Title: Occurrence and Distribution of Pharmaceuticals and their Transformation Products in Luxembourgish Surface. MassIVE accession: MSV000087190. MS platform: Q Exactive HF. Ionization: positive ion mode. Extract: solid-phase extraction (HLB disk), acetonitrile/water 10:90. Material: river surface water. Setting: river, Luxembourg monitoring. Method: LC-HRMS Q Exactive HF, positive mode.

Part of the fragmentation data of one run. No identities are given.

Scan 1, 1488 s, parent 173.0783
Intense: 173.079
Moderate: 159.013
Faint: 112.967,155.070,96.963,111.044,140.961,76.928,158.963,158.972

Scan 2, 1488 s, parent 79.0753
Intense: 63.998
Moderate: 61.011
Faint: 62.019,62.990,57.534,67.334

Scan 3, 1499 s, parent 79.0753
Intense: 63.998
Moderate: 61.011
Faint: 62.019,62.990

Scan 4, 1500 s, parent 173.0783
Intense: 173.079
Moderate: 159.013
Faint: 96.963,155.070,111.044,112.967,76.928,158.963,101.060,158.972

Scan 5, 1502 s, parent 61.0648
Intense: 61.065
Moderate: 61.040,61.084

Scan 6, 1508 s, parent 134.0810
Intense: 134.081
Moderate: 116.071,104.071,86.060,57.034
Faint: 56.050,87.044,120.965,106.065,79.054

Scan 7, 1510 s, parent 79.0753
Intense: 63.998
Moderate: 61.011
Faint: 62.019,62.990

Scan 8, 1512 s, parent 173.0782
Intense: 173.079,159.013
Faint: 155.070,111.044,144.997,76.928,129.055,130.982,101.060,108.954

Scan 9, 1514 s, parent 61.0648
Intense: 61.065
Moderate: 61.040,61.084

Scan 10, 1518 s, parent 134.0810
Intense: 134.081
Moderate: 116.071,86.060,57.034,104.071,56.050
Faint: 87.044,68.050,79.054,69.034

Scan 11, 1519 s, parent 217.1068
Intense: 217.105
Moderate: 155.070,173.081,111.044
Faint: 129.055,89.060,199.097,101.060,83.049,189.087

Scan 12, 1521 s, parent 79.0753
Intense: 63.998
Moderate: 61.011
Faint: 62.019,62.990

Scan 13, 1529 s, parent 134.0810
Intense: 134.081
Moderate: 116.071,86.060,104.071,57.034
Faint: 56.050,87.044,106.065,79.054,98.060

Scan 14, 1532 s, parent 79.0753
Intense: 63.998
Moderate: 61.011
Faint: 62.019,62.990

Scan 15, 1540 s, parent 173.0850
Intense: 159.013
Moderate: 173.086
Faint: 144.997,130.982,155.070,111.044,116.966,156.997,129.054,101.060

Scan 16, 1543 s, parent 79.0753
Intense: 63.998
Moderate: 61.011
Faint: 62.019,62.990

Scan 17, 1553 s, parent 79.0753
Intense: 63.998
Moderate: 61.011
Faint: 62.019,62.990

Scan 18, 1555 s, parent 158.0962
Intense: 158.096
Moderate: 102.091
Faint: 84.960,128.071,95.049,111.968,57.070,129.979,141.000,143.995

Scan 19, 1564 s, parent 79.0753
Intense: 63.998
Moderate: 61.011
Faint: 62.019,62.990

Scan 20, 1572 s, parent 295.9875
Intense: 267.993
Moderate: 219.875,207.019,201.864,282.009
Faint: 225.885,269.875,281.911,213.885,249.982

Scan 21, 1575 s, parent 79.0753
Intense: 63.998
Moderate: 61.011
Faint: 62.019,62.990

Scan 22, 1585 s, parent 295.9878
Intense: 267.993
Moderate: 219.875,207.019
Faint: 201.864,282.009,269.875,225.885,200.024,286.003,281.911

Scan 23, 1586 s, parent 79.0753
Intense: 63.998
Moderate: 61.011
Faint: 62.019,62.990

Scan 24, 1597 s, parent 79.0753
Intense: 63.998
Moderate: 61.011
Faint: 62.019,62.990

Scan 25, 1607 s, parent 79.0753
Intense: 63.998
Moderate: 61.011
Faint: 62.019,62.990

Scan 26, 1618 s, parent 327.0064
Intense: 98.984
Moderate: 174.992
Faint: 100.076,294.980,116.995,266.999,240.970,211.927,89.060,113.083

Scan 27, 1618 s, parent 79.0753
Intense: 63.998
Moderate: 61.011
Faint: 62.019,62.990

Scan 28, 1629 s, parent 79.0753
Intense: 63.998
Moderate: 61.011
Faint: 62.019,62.990

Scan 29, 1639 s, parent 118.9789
Intense: 91.054
Faint: 117.070,106.116,84.946

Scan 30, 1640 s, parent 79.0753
Intense: 63.998
Moderate: 61.011
Faint: 62.019,62.990

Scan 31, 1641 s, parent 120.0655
Intense: 72.044,60.045
Moderate: 84.044,102.055,56.050,92.049
Faint: 92.058,74.060,65.039,90.055

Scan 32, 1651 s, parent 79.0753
Intense: 63.998
Moderate: 61.011
Faint: 62.019,62.990

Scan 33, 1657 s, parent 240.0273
Intense: 240.027
Moderate: 196.064,103.076,222.086,89.060
Faint: 91.054,222.005,183.989,212.200,222.111

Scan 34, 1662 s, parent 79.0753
Intense: 63.998
Moderate: 61.011
Faint: 62.019,62.990

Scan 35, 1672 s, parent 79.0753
Intense: 63.998
Moderate: 61.011
Faint: 62.019,62.990

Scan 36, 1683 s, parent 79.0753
Intense: 63.998
Moderate: 61.011
Faint: 62.019,62.990

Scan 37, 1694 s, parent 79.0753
Intense: 63.998
Moderate: 61.011
Faint: 62.019,62.990

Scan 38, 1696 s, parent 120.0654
Intense: 72.044,60.044
Moderate: 102.055,84.044,56.050,92.049,65.039,74.060
Faint: 92.057,90.055

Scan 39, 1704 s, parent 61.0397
Intense: 61.040,61.048
Moderate: 61.029
Faint: 61.084,61.065,61.078

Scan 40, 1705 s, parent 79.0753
Intense: 63.998
Moderate: 61.011
Faint: 62.019,62.990

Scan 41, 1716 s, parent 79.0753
Intense: 63.998
Moderate: 61.011
Faint: 62.019,62.990

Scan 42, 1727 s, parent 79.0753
Intense: 63.998
Moderate: 61.011
Faint: 62.019,62.990

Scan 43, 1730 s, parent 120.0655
Intense: 72.044,60.045
Moderate: 102.055,84.044,56.050,92.050,92.058,65.039,74.060
Faint: 55.935

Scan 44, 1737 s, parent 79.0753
Intense: 63.998
Moderate: 61.011
Faint: 62.019,62.990

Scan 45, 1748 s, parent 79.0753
Intense: 63.998
Moderate: 61.011
Faint: 62.019,62.990

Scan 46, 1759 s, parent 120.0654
Intense: 72.044,60.044
Moderate: 102.055,84.044,56.050,92.049,92.057,65.039,74.060,90.055

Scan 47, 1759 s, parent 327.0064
Intense: 98.984
Moderate: 174.992,100.076
Faint: 294.980,89.060,113.083,240.970,299.011,206.033,133.086

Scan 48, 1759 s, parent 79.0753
Intense: 63.998
Moderate: 61.011
Faint: 62.019,62.990

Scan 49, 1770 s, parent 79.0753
Intense: 63.998
Moderate: 61.011
Faint: 62.019,62.990

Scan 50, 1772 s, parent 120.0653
Intense: 72.044,60.045
Moderate: 102.055,84.044,56.050,92.049,92.058,74.060,65.039
Faint: 58.029

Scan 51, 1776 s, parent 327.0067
Intense: 98.984
Moderate: 174.992,100.076
Faint: 294.980,89.060,113.084,266.984,299.011,240.970,116.994

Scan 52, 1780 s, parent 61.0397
Intense: 61.040
Moderate: 61.048,61.029
Faint: 61.084,61.078

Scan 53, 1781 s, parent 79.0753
Intense: 63.998
Moderate: 61.011
Faint: 62.019,62.990

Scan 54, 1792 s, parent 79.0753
Intense: 63.998
Moderate: 61.011
Faint: 62.019,62.990
